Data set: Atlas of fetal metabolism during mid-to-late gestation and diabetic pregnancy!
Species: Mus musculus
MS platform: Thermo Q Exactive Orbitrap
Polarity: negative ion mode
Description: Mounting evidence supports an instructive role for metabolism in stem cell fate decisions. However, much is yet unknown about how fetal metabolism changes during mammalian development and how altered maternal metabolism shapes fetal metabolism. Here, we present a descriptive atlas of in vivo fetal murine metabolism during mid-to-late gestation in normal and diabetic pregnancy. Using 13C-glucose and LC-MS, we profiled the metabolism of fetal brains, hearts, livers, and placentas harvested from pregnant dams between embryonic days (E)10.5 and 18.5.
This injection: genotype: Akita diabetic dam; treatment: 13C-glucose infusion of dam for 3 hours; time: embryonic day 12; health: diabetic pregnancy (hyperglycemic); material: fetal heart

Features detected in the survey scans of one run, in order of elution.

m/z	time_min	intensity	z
254.9188	20.33	2.3e5	-
328.8874	20.33	3.3e4	-
300.9043	20.33	2.6e4	-
182.9423	20.39	1.5e4	-
152.9259	20.45	1.8e4	-
254.9307	20.51	2.9e4	-
184.9903	20.51	1.6e4	-
278.9223	20.57	1.2e4	-
370.8928	20.63	1.7e4	-
288.8947	20.68	4.2e4	-
276.9258	20.68	2.9e4	-
182.9796	20.68	2.8e4	-
232.9490	20.74	3.5e4	-
208.9529	20.74	2.2e4	-
96.9588	20.74	1.7e4	-
165.9423	20.80	2.7e4	-
184.9519	20.80	2.6e4	-
183.0294	20.86	5.2e4	-
251.9469	20.86	4.3e4	-
99.9704	20.86	1.1e4	-
366.0470	20.92	1.2e4	-
120.9711	20.97	2.0e5	-
182.8967	20.97	4.1e4	-
350.8940	21.03	1.3e4	-
312.9096	21.09	2.1e4	-
182.9384	21.21	7.3e4	-
184.9350	21.21	2.4e4	-
308.0572	21.21	1.3e4	-
174.9735	21.21	1.2e4	-
94.9691	21.21	1.2e4	-
447.9955	21.26	1.4e4	-
183.0287	21.32	4.1e4	-
194.9637	21.32	3.0e4	-
296.8826	21.32	2.8e4	-
292.9161	21.32	2.7e4	-
216.9151	21.32	1.4e4	-
354.9035	21.32	1.3e4	-
94.9822	21.32	1.3e4	-
127.0500	21.32	1.1e4	-
182.9564	21.38	8.1e4	-
182.9556	21.38	8.0e4	-
178.9746	21.38	4.0e4	-
232.9366	21.38	1.9e4	-
182.9268	21.38	1.4e4	-
234.9257	21.44	1.2e4	-
198.9487	21.50	2.8e4	-
281.1602	21.50	1.2e4	-
154.9711	21.55	6.4e4	-
182.9982	21.55	2.4e4	-
142.9620	21.55	2.3e4	-
154.9586	21.61	9.6e4	-
152.9824	21.61	4.5e4	-
348.8608	21.61	2.3e4	-
182.9806	21.67	2.5e4	-
245.9772	21.67	1.3e4	-
228.9400	21.67	1.3e4	-
188.9536	21.73	4.5e4	-
228.9272	21.73	3.0e4	-
182.9463	21.73	3.0e4	-
192.9750	21.73	2.7e4	-
272.9164	21.73	1.8e4	-
134.9844	21.78	9.8e4	-
234.9322	21.78	3.2e4	-
290.9274	21.78	1.3e4	-
74.0234	21.78	1.1e4	-
168.9601	21.85	9.4e4	-
182.8981	21.85	4.1e4	-
117.0395	21.90	2.0e4	-
138.9817	21.90	1.6e4	-
187.0966	21.90	1.2e4	-
288.0701	21.96	2.1e4	-
141.9652	21.96	2.1e4	-
106.0398	21.96	1.5e4	-
152.9701	21.96	1.3e4	-
113.0344	21.96	1.3e4	-
182.9552	22.07	7.5e4	-
268.9201	22.14	2.4e4	-
200.9323	22.14	1.1e4	-
212.9497	22.19	3.2e4	-
183.0277	22.25	4.7e4	-
174.9663	22.25	1.4e4	-
176.9349	22.31	3.9e4	-
212.9622	22.43	1.2e4	-
172.0970	22.43	1.1e4	-
148.9607	22.48	6.5e4	1
114.9503	22.48	6.0e4	-
190.9179	22.48	5.5e4	-
237.1336	22.48	2.2e4	-
124.0391	22.48	1.2e4	-
134.9599	22.54	7.6e4	-
243.9802	22.54	4.0e4	-
214.9331	22.54	3.0e4	-
240.0220	22.54	2.0e4	-
132.9831	22.60	3.0e4	-
164.9384	22.60	2.4e4	-
322.8618	22.60	2.3e4	-
222.9293	22.60	1.5e4	-
222.9144	22.66	2.1e5	-
140.9644	22.66	1.8e5	-
180.9572	22.66	1.1e5	1
74.9925	22.66	8.3e4	-
182.9379	22.66	7.5e4	-
256.8904	22.66	6.3e4	-
280.9053	22.66	4.3e4	-
268.0710	22.66	3.9e4	-
158.9750	22.66	3.6e4	-
150.9369	22.66	2.6e4	-
168.9478	22.66	2.3e4	-
266.0379	22.66	2.1e4	-
172.9757	22.66	2.1e4	-
174.9403	22.66	2.1e4	-
112.9347	22.66	1.8e4	-
346.8765	22.66	1.7e4	-
238.9481	22.66	1.7e4	-
371.9653	22.66	1.6e4	-
224.9473	22.66	1.6e4	-
76.9900	22.66	1.4e4	-
125.0344	22.66	1.3e4	-
350.0198	22.66	1.2e4	-
262.9078	22.71	5.4e4	-
305.9940	22.71	3.9e4	-
182.9983	22.71	3.0e4	-
284.0484	22.71	2.4e4	-
290.0165	22.71	1.7e4	-
79.9557	22.71	1.5e4	-
394.8483	22.71	1.3e4	-
415.9913	22.71	1.3e4	-
120.9952	22.71	1.3e4	-
183.0292	22.77	7.1e4	-
411.9577	22.77	1.4e4	-
350.8693	22.77	1.3e4	-
95.0039	22.77	1.2e4	-
284.2673	22.82	2.0e5	1
116.9272	22.82	1.2e5	-
314.8858	22.82	1.1e5	-
339.1993	22.82	1.1e5	1
272.0185	22.82	3.6e4	-
395.1502	22.82	1.7e4	-
409.1660	22.82	1.6e4	-
328.9246	22.88	2.3e5	1
297.1526	22.88	2.1e5	1
235.1209	22.88	1.8e5	1
406.9017	22.88	1.3e5	1
292.1916	22.88	9.6e4	1
312.0108	22.88	7.1e4	-
221.1540	22.88	5.6e4	-
291.1999	22.88	4.7e4	-
264.1602	22.88	3.7e4	-
235.1333	22.88	3.6e4	-
305.2153	22.88	3.2e4	-
207.1382	22.88	2.6e4	-
299.2588	22.88	2.4e4	-
288.2541	22.88	2.0e4	-
316.0443	22.88	2.0e4	-
312.9141	22.88	1.7e4	-
234.1494	22.88	1.6e4	-
547.9542	22.88	1.5e4	-
372.9143	22.88	1.3e4	-
194.9050	22.93	9.9e4	-
207.0112	22.93	7.0e4	-
189.1307	22.93	5.7e4	-
392.8629	22.93	5.0e4	1
277.1841	22.93	4.5e4	-
276.1966	22.93	4.3e4	-
414.8447	22.93	4.3e4	1
148.9513	22.93	4.1e4	-
182.9796	22.93	3.5e4	-
253.1441	22.93	3.2e4	-
377.9824	22.93	2.8e4	-
436.8263	22.93	1.7e4	-
327.9846	22.93	1.7e4	-
499.1484	22.93	1.6e4	-
525.9724	22.93	1.5e4	-
195.9050	22.93	1.5e4	-
498.8286	22.93	1.4e4	-
520.8083	22.93	1.3e4	-
388.8913	22.93	1.3e4	-
184.9427	22.93	1.3e4	-
355.1871	22.93	1.1e4	-
80.0104	22.93	1.1e4	-
135.9438	22.99	1.7e5	-
154.9462	22.99	1.1e5	-
232.9241	22.99	1.0e5	-
235.1809	22.99	9.0e4	1
173.9565	22.99	8.6e4	-
134.9718	22.99	5.5e4	-
247.1812	22.99	5.5e4	-
174.9537	22.99	5.4e4	-
278.1871	22.99	2.9e4	-
79.9556	22.99	2.6e4	-
248.1652	22.99	2.5e4	-
105.9346	22.99	2.2e4	-
485.1330	22.99	2.1e4	-
160.0756	22.99	2.0e4	-
133.0646	22.99	2.0e4	-
310.9017	22.99	1.7e4	-
236.1651	22.99	1.6e4	-
156.9540	22.99	1.5e4	-
272.8829	22.99	1.5e4	-
311.2952	22.99	1.4e4	-
